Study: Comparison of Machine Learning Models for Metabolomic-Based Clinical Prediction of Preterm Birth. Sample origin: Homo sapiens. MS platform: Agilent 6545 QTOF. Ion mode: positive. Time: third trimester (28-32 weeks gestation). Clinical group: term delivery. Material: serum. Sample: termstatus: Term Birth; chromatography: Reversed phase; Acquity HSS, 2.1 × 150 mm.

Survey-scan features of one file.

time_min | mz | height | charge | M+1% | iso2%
8.81 | 323.182 | 7.9e2 | - | - | -
8.81 | 195.137 | 7.7e2 | - | - | -
8.82 | 412.320 | 3.5e3 | 1 | 23 | -
8.82 | 490.289 | 1.0e3 | - | - | -
8.82 | 483.302 | 1.3e3 | - | - | -
8.83 | 283.129 | 2.7e3 | 1 | 18 | -
8.83 | 331.141 | 1.0e3 | - | - | -
8.83 | 163.585 | 2.7e3 | 2 | 21 | -
8.83 | 695.453 | 2.4e3 | 1 | 35 | -
8.83 | 805.411 | 9.6e2 | 1 | 52 | -
8.83 | 269.171 | 9.6e2 | - | - | -
8.84 | 453.244 | 8.8e2 | - | - | -
8.84 | 777.393 | 2.7e3 | 1 | 35 | -
8.85 | 823.377 | 2.2e3 | 1 | 44 | -
8.85 | 453.175 | 1.2e3 | - | - | -
8.85 | 233.586 | 2.7e3 | 2 | 22 | -
8.85 | 339.213 | 1.8e3 | - | - | -
8.85 | 254.100 | 1.6e3 | 2 | 27 | -
8.86 | 172.170 | 2.6e3 | - | - | -
8.86 | 160.562 | 1.9e3 | 2 | 21 | -
8.86 | 404.218 | 1.1e3 | 1 | 29 | -
8.86 | 795.359 | 9.8e2 | 1 | 41 | -
8.87 | 181.075 | 1.0e3 | - | - | -
8.88 | 461.289 | 9.4e2 | 2 | 51 | -
8.89 | 651.427 | 3.9e3 | 1 | 27 | -
8.89 | 666.414 | 7.4e2 | 2 | 83 | -
8.90 | 323.146 | 2.3e3 | - | - | -
8.90 | 157.083 | 1.3e3 | - | - | -
8.90 | 564.346 | 7.6e2 | 2 | 56 | -
8.92 | 644.401 | 9.3e2 | 2 | 78 | -
8.92 | 646.471 | 7.3e2 | - | - | -
8.92 | 347.181 | 1.1e3 | - | - | -
8.92 | 319.187 | 1.0e3 | - | - | -
8.92 | 294.206 | 9.2e2 | - | - | -
8.93 | 325.162 | 3.5e3 | 1 | 16 | -
8.93 | 359.218 | 2.5e3 | 1 | 26 | -
8.93 | 305.171 | 1.2e3 | - | - | -
8.93 | 363.213 | 9.1e2 | - | - | -
8.93 | 251.198 | 9.1e2 | - | - | -
8.93 | 267.155 | 7.5e2 | - | - | -
8.93 | 501.176 | 2.1e3 | 1 | 22 | -
8.93 | 335.181 | 1.5e3 | 1 | 27 | -
8.93 | 363.176 | 1.2e3 | - | - | -
8.94 | 285.106 | 3.9e3 | 1 | 15 | -
8.94 | 289.137 | 1.3e3 | - | - | -
8.94 | 257.113 | 8.8e2 | - | - | -
8.94 | 353.093 | 8.4e2 | - | - | -
8.94 | 380.254 | 7.3e2 | - | - | -
8.94 | 459.195 | 7.2e2 | - | - | -
8.94 | 90.977 | 2.5e3 | - | - | -
8.94 | 271.086 | 2.2e3 | - | - | -
8.94 | 197.084 | 2.1e3 | - | - | -
8.94 | 327.192 | 2.0e3 | - | - | -
8.94 | 297.109 | 1.9e3 | 1 | 19 | 46
8.94 | 353.132 | 1.9e3 | 1 | 14 | -
8.94 | 288.921 | 9.8e2 | - | - | -
8.94 | 220.934 | 9.2e2 | - | - | -
8.94 | 365.192 | 8.0e2 | - | - | -
8.94 | 273.081 | 7.7e2 | - | - | -
8.95 | 226.951 | 5.8e3 | - | - | -
8.95 | 411.205 | 5.1e3 | 1 | 25 | -
8.95 | 607.401 | 4.9e3 | - | - | -
8.95 | 238.111 | 2.9e3 | - | - | -
8.95 | 299.080 | 2.9e3 | 1 | 13 | -
8.95 | 278.208 | 2.4e3 | 1 | 19 | -
8.95 | 244.128 | 1.9e3 | - | - | -
8.95 | 203.102 | 1.4e3 | - | - | -
8.95 | 285.146 | 1.1e3 | - | - | -
8.95 | 243.090 | 1.1e3 | - | - | -
8.95 | 602.445 | 9.1e2 | 1 | 32 | -
8.95 | 243.941 | 8.5e2 | - | - | -
8.95 | 396.240 | 8.3e2 | - | - | -
8.95 | 284.116 | 8.2e2 | - | - | -
8.95 | 273.143 | 8.0e2 | - | - | -
8.95 | 333.059 | 7.4e2 | - | - | -
8.95 | 259.127 | 7.2e2 | - | - | -
8.95 | 331.150 | 3.6e3 | 1 | 18 | -
8.97 | 357.202 | 2.0e3 | 1 | 23 | -
8.97 | 341.132 | 1.1e3 | - | - | -
8.97 | 447.194 | 9.4e2 | - | - | -
8.97 | 297.145 | 4.9e3 | 1 | 14 | -
8.97 | 235.167 | 2.7e3 | 1 | 17 | -
8.97 | 497.270 | 2.6e3 | 1 | 29 | -
8.97 | 319.150 | 1.8e3 | 1 | 20 | -
8.97 | 191.179 | 1.7e3 | 1 | 16 | -
8.97 | 608.403 | 1.3e3 | - | - | -
8.97 | 540.304 | 8.3e2 | - | - | -
8.98 | 622.890 | 7.7e2 | - | - | -
8.98 | 209.190 | 3.7e3 | - | - | -
8.98 | 518.323 | 1.3e3 | - | - | -
8.98 | 520.321 | 1.3e3 | - | - | -
8.98 | 505.179 | 1.1e3 | - | - | -
8.98 | 249.182 | 7.6e2 | - | - | -
8.99 | 119.085 | 4.3e3 | 1 | 9 | -
8.99 | 564.377 | 1.7e3 | - | - | -
8.99 | 135.080 | 1.5e3 | - | - | -
8.99 | 107.085 | 8.9e2 | - | - | -
9.00 | 846.439 | 1.9e3 | 1 | 49 | -
9.00 | 227.083 | 3.4e3 | 2 | 32 | -
9.00 | 281.137 | 1.5e3 | - | - | -
9.00 | 234.148 | 1.5e3 | - | - | -
9.00 | 247.596 | 1.0e3 | 2 | 35 | -
9.01 | 460.268 | 5.2e3 | 1 | 24 | 7
9.01 | 91.054 | 1.0e3 | - | - | -
9.01 | 867.369 | 8.6e2 | 1 | 45 | -
9.02 | 498.307 | 1.9e3 | 2 | 51 | -
9.02 | 285.203 | 1.4e3 | - | - | -
9.02 | 600.375 | 1.2e3 | 2 | 61 | -
9.03 | 622.388 | 1.2e3 | - | - | -
9.03 | 569.327 | 8.4e2 | - | - | -
9.04 | 393.221 | 3.7e3 | 1 | 16 | -
9.04 | 558.419 | 1.0e3 | - | - | -
9.04 | 495.829 | 8.2e2 | - | - | -
9.05 | 369.226 | 5.5e3 | 1 | 16 | -
9.05 | 186.185 | 3.9e3 | 1 | 10 | -
9.05 | 224.603 | 1.5e3 | 2 | 28 | -
9.05 | 542.330 | 1.2e3 | 1 | 33 | -
9.05 | 578.361 | 1.2e3 | - | - | -
9.05 | 204.091 | 1.0e3 | - | - | -
9.06 | 287.161 | 1.2e3 | - | - | -
9.06 | 239.161 | 2.4e3 | 1 | 12 | -
9.06 | 476.294 | 2.3e3 | 2 | 53 | -
9.07 | 247.166 | 1.7e3 | 1 | 17 | -
9.07 | 331.150 | 1.6e3 | - | - | -
9.08 | 224.143 | 8.1e2 | - | - | -
9.08 | 121.088 | 1.0e3 | - | - | -
9.09 | 473.817 | 1.3e3 | 2 | 40 | -
9.10 | 198.185 | 3.9e3 | 1 | 12 | -
9.10 | 454.281 | 3.0e3 | - | - | -
9.10 | 220.167 | 1.9e3 | - | - | -
9.10 | 219.136 | 1.0e3 | - | - | -
9.10 | 578.864 | 8.0e2 | - | - | -
9.11 | 335.181 | 1.7e3 | - | - | -
9.11 | 279.192 | 1.1e3 | - | - | -
9.11 | 196.591 | 9.1e2 | - | - | -
9.11 | 520.351 | 1.6e3 | - | - | -
9.11 | 451.803 | 1.2e3 | - | - | -
9.12 | 122.096 | 1.5e3 | - | - | -
9.13 | 274.179 | 2.4e3 | 1 | 22 | -
9.13 | 454.783 | 1.3e3 | - | - | -
9.13 | 333.166 | 8.8e2 | - | - | -
9.13 | 190.159 | 4.0e3 | - | - | -
9.13 | 556.349 | 1.4e3 | 1 | 24 | -
9.13 | 514.393 | 1.2e3 | - | - | -
9.14 | 307.223 | 1.4e3 | 1 | 26 | -
9.14 | 323.155 | 1.3e3 | - | - | -
9.15 | 494.322 | 4.0e3 | 1 | 23 | -
9.15 | 516.304 | 1.3e3 | 1 | 28 | -
9.15 | 266.638 | 1.2e3 | 2 | 30 | -
9.15 | 540.304 | 4.2e3 | 1 | 22 | -
9.16 | 278.638 | 3.6e3 | 2 | 28 | -
9.16 | 432.770 | 1.5e3 | 2 | 39 | -
9.17 | 303.192 | 2.2e3 | 1 | 19 | -
9.17 | 429.790 | 1.3e3 | 2 | 58 | -
9.17 | 425.213 | 9.2e2 | - | - | -
9.17 | 337.197 | 7.2e2 | - | - | -
9.18 | 423.233 | 3.9e3 | 1 | 19 | -
9.18 | 132.003 | 2.3e3 | - | - | -
9.18 | 335.161 | 4.1e3 | 1 | 20 | -
9.18 | 432.268 | 3.9e3 | - | - | -
9.19 | 425.248 | 8.9e2 | - | - | -
9.20 | 407.777 | 1.3e3 | - | - | -
9.20 | 327.212 | 7.7e2 | - | - | -
9.20 | 564.304 | 3.1e3 | 1 | 24 | -
9.20 | 290.638 | 2.5e3 | 2 | 36 | -
9.20 | 495.189 | 1.2e3 | 1 | 30 | -
9.20 | 259.166 | 9.3e2 | - | - | -
9.21 | 512.216 | 7.5e2 | - | - | -
9.21 | 365.171 | 1.3e3 | 1 | 29 | -
9.22 | 191.179 | 1.3e3 | - | - | -
9.22 | 445.278 | 1.2e3 | 1 | 23 | -
9.22 | 332.278 | 1.2e3 | - | - | -
9.22 | 470.367 | 9.9e2 | - | - | -
9.22 | 324.141 | 8.3e2 | - | - | -
9.22 | 242.116 | 1.5e3 | 2 | 29 | -
9.22 | 593.366 | 1.2e3 | - | - | -
9.22 | 797.521 | 1.1e3 | - | - | -
9.22 | 249.145 | 9.4e2 | - | - | -
9.22 | 615.380 | 8.5e2 | 2 | 54 | -
9.23 | 235.166 | 3.1e3 | - | - | -
9.23 | 476.325 | 1.5e3 | - | - | -
9.23 | 851.395 | 9.4e2 | 1 | 55 | -
9.23 | 319.187 | 8.5e2 | - | - | -
9.24 | 293.208 | 2.5e3 | 1 | 25 | -
9.24 | 410.255 | 3.6e3 | 2 | 50 | -
9.24 | 534.336 | 1.1e3 | - | - | -
9.26 | 397.254 | 1.2e3 | - | - | -
9.26 | 512.322 | 9.3e2 | - | - | -
9.26 | 593.869 | 7.3e2 | - | - | -
9.27 | 511.286 | 7.9e2 | - | - | -
9.27 | 439.228 | 2.3e3 | 1 | 20 | -
9.28 | 186.185 | 5.2e3 | 1 | 10 | -
9.28 | 147.030 | 1.2e3 | - | - | -
9.28 | 195.101 | 1.1e3 | - | - | -
9.28 | 208.167 | 7.7e2 | - | - | -
9.29 | 753.495 | 2.4e3 | 1 | 32 | -
9.29 | 227.200 | 2.1e3 | - | - | -
9.29 | 388.242 | 3.1e3 | 2 | 45 | -
9.29 | 184.985 | 1.2e3 | - | - | -
9.30 | 315.155 | 3.7e3 | 1 | 16 | -
9.30 | 381.260 | 2.2e3 | 1 | 22 | -
9.30 | 279.098 | 2.0e3 | 1 | 23 | -
9.30 | 571.354 | 1.6e3 | - | - | -
9.30 | 199.169 | 1.2e3 | - | - | -
9.30 | 313.199 | 9.3e2 | - | - | -
9.31 | 317.171 | 1.2e3 | - | - | -
9.31 | 148.580 | 1.0e3 | - | - | -
9.31 | 305.207 | 1.0e3 | - | - | -
9.31 | 295.189 | 1.8e3 | 1 | 17 | -
9.31 | 111.116 | 9.6e2 | - | - | -
9.31 | 351.155 | 8.6e2 | - | - | -
9.31 | 568.877 | 7.7e2 | - | - | -
9.32 | 325.197 | 2.4e3 | - | - | -
9.32 | 546.863 | 1.1e3 | 2 | 58 | -
9.32 | 239.161 | 1.0e3 | - | - | -
9.32 | 571.856 | 9.9e2 | - | - | -
9.32 | 330.224 | 9.6e2 | - | - | -
9.34 | 104.106 | 1.0e3 | - | - | -
9.34 | 651.409 | 8.0e2 | 2 | 71 | -
9.34 | 431.296 | 5.0e3 | 1 | 23 | -
9.34 | 423.233 | 1.6e3 | 1 | 23 | -
9.35 | 549.340 | 2.5e3 | 2 | 47 | -
9.35 | 387.270 | 1.1e3 | - | - | -
9.35 | 275.624 | 8.8e2 | 2 | 46 | -
9.35 | 482.322 | 8.1e2 | - | - | -
9.35 | 347.181 | 7.4e2 | - | - | -
9.35 | 525.352 | 7.4e2 | - | - | -
9.36 | 629.395 | 8.5e2 | 2 | 62 | -
9.36 | 704.513 | 7.6e2 | - | - | -
9.37 | 709.469 | 4.5e3 | 1 | 32 | -
9.37 | 326.195 | 2.6e3 | - | - | -
9.37 | 365.171 | 1.2e3 | - | - | -
9.37 | 341.207 | 7.5e2 | - | - | -
9.39 | 745.353 | 1.5e3 | 1 | 36 | -
9.39 | 354.226 | 8.1e2 | - | - | -
9.39 | 335.161 | 3.6e3 | 1 | 22 | -
9.39 | 851.395 | 3.0e3 | 1 | 44 | 12
9.39 | 527.328 | 2.7e3 | - | - | -
9.39 | 453.166 | 2.5e3 | - | - | -
9.39 | 227.082 | 1.7e3 | 2 | 31 | -
9.39 | 511.286 | 8.6e2 | - | - | -
9.40 | 366.228 | 9.2e2 | - | - | -
9.40 | 432.236 | 8.0e2 | - | - | -
9.40 | 329.208 | 3.6e3 | - | - | -
9.41 | 527.830 | 1.6e3 | - | - | -
9.42 | 69.994 | 4.2e3 | - | - | -
9.42 | 309.205 | 8.8e2 | - | - | -
9.42 | 524.850 | 1.4e3 | - | - | -
9.43 | 349.197 | 4.9e3 | 1 | 19 | -
9.43 | 439.228 | 1.2e3 | - | - | -
9.43 | 291.155 | 9.0e2 | - | - | -
9.44 | 186.185 | 1.7e3 | - | - | -
9.44 | 298.200 | 9.3e2 | - | - | -
9.45 | 505.314 | 4.3e3 | - | - | -
9.45 | 118.122 | 1.1e3 | - | - | -
9.45 | 502.837 | 1.7e3 | 2 | 56 | -
9.45 | 607.383 | 8.5e2 | - | - | -
9.45 | 445.197 | 8.1e2 | - | - | -
9.46 | 485.144 | 2.4e3 | 1 | 19 | -
9.47 | 478.291 | 2.9e3 | 1 | 20 | -
9.47 | 666.445 | 1.7e3 | 1 | 21 | -
9.47 | 513.244 | 1.5e3 | 1 | 36 | -
9.47 | 258.623 | 1.0e3 | - | - | -
9.47 | 500.272 | 8.8e2 | - | - | -
9.47 | 91.007 | 1.1e3 | - | - | -
9.47 | 484.306 | 9.2e2 | - | - | -
9.48 | 505.817 | 1.8e3 | 2 | 52 | -
9.48 | 325.175 | 9.6e2 | - | - | -
9.48 | 660.487 | 9.4e2 | 1 | 38 | -
9.49 | 483.303 | 4.5e3 | 2 | 50 | -
9.49 | 124.087 | 1.0e3 | - | - | -
9.50 | 337.103 | 2.2e3 | 1 | 18 | -
9.50 | 387.270 | 1.0e3 | - | - | -
9.51 | 851.395 | 1.0e3 | 1 | 45 | -
9.51 | 526.292 | 8.2e2 | - | - | -
9.51 | 502.291 | 1.2e3 | 1 | 36 | -
9.51 | 644.401 | 1.0e3 | - | - | -
9.52 | 359.218 | 1.5e3 | - | - | -
9.52 | 287.632 | 1.2e3 | 2 | 32 | -
9.52 | 348.129 | 7.5e2 | - | - | -
9.52 | 368.114 | 1.5e3 | 1 | 24 | 70
9.52 | 346.132 | 1.4e3 | - | - | -
9.52 | 283.187 | 1.0e3 | - | - | -
9.52 | 239.127 | 8.7e2 | - | - | -
9.53 | 317.171 | 2.8e3 | 1 | 18 | -
9.53 | 480.824 | 1.9e3 | 2 | 61 | -
9.53 | 288.633 | 1.9e3 | 2 | 54 | -
9.53 | 539.312 | 1.6e3 | 2 | 63 | -
9.53 | 604.290 | 1.3e3 | 1 | 25 | -
9.53 | 956.523 | 1.2e3 | 1 | 49 | -
9.53 | 616.461 | 1.1e3 | - | - | -
9.53 | 887.445 | 8.6e2 | 1 | 40 | 56
9.53 | 289.631 | 7.8e2 | - | - | -
9.53 | 279.156 | 4.6e3 | - | - | -
9.53 | 610.307 | 2.1e3 | 1 | 27 | -
9.53 | 627.297 | 1.8e3 | 1 | 27 | -
9.54 | 287.129 | 9.5e2 | - | - | -
9.54 | 233.151 | 7.3e2 | - | - | -
9.55 | 504.304 | 5.0e3 | - | - | -
9.55 | 140.068 | 3.4e3 | - | - | -
9.55 | 104.107 | 1.1e3 | - | - | -
9.55 | 260.639 | 1.7e3 | 2 | 39 | -
9.56 | 590.319 | 1.9e3 | 1 | 26 | -
9.56 | 585.370 | 7.5e2 | - | - | -
9.56 | 568.337 | 3.0e3 | 1 | 30 | -
9.57 | 209.153 | 7.9e2 | - | - | -
9.57 | 303.645 | 7.8e2 | 2 | 39 | -
9.57 | 200.200 | 1.1e3 | - | - | -
9.58 | 461.289 | 5.5e3 | - | - | -
9.58 | 458.811 | 2.1e3 | 2 | 47 | -
9.58 | 357.277 | 9.7e2 | - | - | -
9.58 | 291.646 | 3.7e3 | 2 | 38 | -
9.58 | 389.264 | 8.6e2 | - | - | -
9.59 | 622.388 | 1.4e3 | 2 | 72 | -
9.59 | 115.963 | 9.8e2 | - | - | -
9.59 | 450.297 | 7.3e2 | 2 | 66 | -
9.60 | 462.292 | 8.6e2 | - | - | -
9.61 | 600.375 | 2.3e3 | - | - | -
9.61 | 373.197 | 1.3e3 | 1 | 26 | -
9.62 | 461.790 | 2.3e3 | - | - | -
9.62 | 347.160 | 1.1e3 | - | - | -
9.62 | 437.300 | 9.0e2 | 2 | 34 | -
9.62 | 600.877 | 1.1e3 | - | - | -
9.62 | 597.897 | 1.1e3 | 2 | 62 | -
9.63 | 347.180 | 1.1e3 | - | - | -
9.63 | 428.284 | 8.2e2 | - | - | -
9.63 | 481.276 | 9.0e2 | - | - | -
9.64 | 258.623 | 5.9e3 | 2 | 29 | -
9.64 | 548.274 | 2.1e3 | 1 | 22 | -
9.64 | 311.125 | 1.2e3 | - | - | -
9.64 | 522.255 | 9.2e2 | - | - | -
9.64 | 258.144 | 8.6e2 | - | - | -
9.64 | 439.276 | 5.1e3 | 2 | 42 | -
9.64 | 436.798 | 1.7e3 | - | - | -
9.64 | 282.622 | 1.5e3 | 2 | 29 | -
9.64 | 547.283 | 1.0e3 | - | - | -
9.64 | 285.101 | 7.6e2 | - | - | -
9.64 | 439.234 | 7.5e2 | - | - | -
9.65 | 70.991 | 1.7e3 | - | - | -
9.65 | 313.096 | 1.4e3 | - | - | -
9.65 | 513.244 | 1.2e3 | 1 | 28 | -
9.65 | 252.126 | 8.0e2 | - | - | -
9.66 | 317.171 | 2.0e3 | 1 | 19 | -
9.66 | 335.218 | 2.0e3 | - | - | -
9.66 | 578.863 | 1.4e3 | 2 | 41 | -
9.66 | 333.166 | 9.3e2 | - | - | -
9.66 | 270.623 | 1.8e3 | - | - | -
9.66 | 271.130 | 7.3e2 | - | - | -
9.67 | 524.273 | 2.6e3 | - | - | -
9.67 | 293.150 | 1.9e3 | - | - | -
9.67 | 493.275 | 9.2e2 | - | - | -
9.67 | 627.297 | 3.4e3 | - | - | -
9.67 | 334.197 | 2.0e3 | - | - | -
9.67 | 578.362 | 2.0e3 | - | - | -
9.67 | 518.287 | 7.5e2 | 2 | 59 | -
9.68 | 303.646 | 1.9e3 | 2 | 37 | -
9.68 | 572.435 | 1.1e3 | - | - | -
9.68 | 621.280 | 1.1e3 | - | - | -
9.68 | 530.288 | 9.8e2 | 2 | 51 | -
9.68 | 855.563 | 1.4e3 | 1 | 40 | -
9.69 | 287.129 | 2.3e3 | - | - | -
9.69 | 558.292 | 2.0e3 | - | - | -
9.69 | 271.658 | 1.4e3 | 1 | 26 | -
9.69 | 288.134 | 9.4e2 | - | - | -
9.69 | 604.290 | 3.1e3 | 1 | 26 | -
9.69 | 483.246 | 1.2e3 | 1 | 24 | -
9.69 | 835.979 | 1.0e3 | 2 | 82 | -
9.70 | 548.298 | 3.8e3 | 2 | 56 | -
9.70 | 550.302 | 2.2e3 | 2 | 54 | -
9.70 | 546.794 | 2.1e3 | 2 | 109 | -
9.70 | 557.785 | 8.9e2 | - | - | -
9.70 | 281.642 | 8.5e2 | - | - | -
9.71 | 287.632 | 3.1e3 | - | - | -
9.71 | 563.311 | 2.0e3 | 2 | 60 | -
9.71 | 807.964 | 1.2e3 | 2 | 80 | -
9.71 | 832.969 | 9.2e2 | 2 | 107 | -
9.71 | 289.631 | 2.6e3 | 2 | 34 | -
9.71 | 811.537 | 2.4e3 | - | - | -
9.71 | 294.205 | 1.6e3 | - | - | -
9.71 | 564.305 | 1.4e3 | - | - | -
9.71 | 619.256 | 9.1e2 | - | - | -
9.72 | 822.977 | 1.1e3 | 2 | 77 | -
9.73 | 200.200 | 3.9e3 | 1 | 14 | -
9.73 | 813.986 | 3.6e3 | 2 | 91 | -
9.73 | 810.977 | 2.7e3 | 2 | 86 | -
9.73 | 559.294 | 1.5e3 | 2 | 38 | -
9.73 | 607.400 | 9.4e2 | 1 | 40 | -
9.73 | 819.962 | 7.4e2 | 2 | 70 | -
9.73 | 825.985 | 1.6e3 | 2 | 79 | -
9.73 | 560.297 | 1.5e3 | 2 | 51 | -
9.73 | 558.793 | 7.9e2 | - | - | -
9.74 | 255.192 | 3.2e3 | - | - | -
9.74 | 563.374 | 1.6e3 | - | - | -
9.74 | 812.540 | 9.3e2 | - | - | -
9.74 | 844.974 | 7.9e2 | 2 | 71 | -
9.75 | 519.348 | 2.4e3 | - | - | -
9.75 | 300.633 | 1.3e3 | - | - | -
9.75 | 634.306 | 1.0e3 | 1 | 36 | -
9.75 | 562.301 | 8.1e2 | 2 | 51 | -
9.75 | 514.393 | 7.5e2 | - | - | -
